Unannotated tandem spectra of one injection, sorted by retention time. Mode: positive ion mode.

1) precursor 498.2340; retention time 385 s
[137.0597:57]|[155.0704:65]|[184.0735:83]|[357.1718:65]|[385.1649:77]
[399.1808:61]|[417.1933:74]|[431.1750:60]|[445.1807:88]|[463.2003:100]

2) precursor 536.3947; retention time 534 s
[95.0492:19]|[95.0857:23]|[107.0859:22]|[109.0650:20]|[119.0858:27]
[121.1012:25]|[133.1012:19]|[135.0803:19]|[518.3867:35]|[536.4008:100]

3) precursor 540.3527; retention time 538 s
[81.0702:7]|[95.0493:7]|[95.0855:8]|[97.0651:7]|[99.0442:7]
[104.1070:10]|[107.0857:10]|[119.0858:9]|[149.0966:7]|[540.3550:100]

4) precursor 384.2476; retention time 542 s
[81.0701:25]|[93.0700:25]|[107.0857:23]|[119.0857:26]|[133.1011:25]
[139.0756:25]|[161.0965:25]|[189.1277:24]|[348.2685:24]|[384.2466:100]

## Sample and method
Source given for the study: Ocean Environmental Samples
Acquired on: Q Exactive
Study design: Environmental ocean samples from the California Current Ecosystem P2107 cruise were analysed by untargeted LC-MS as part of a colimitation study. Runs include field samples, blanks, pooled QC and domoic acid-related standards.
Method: Q Exactive
Dataset: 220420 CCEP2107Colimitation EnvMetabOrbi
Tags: Ocean
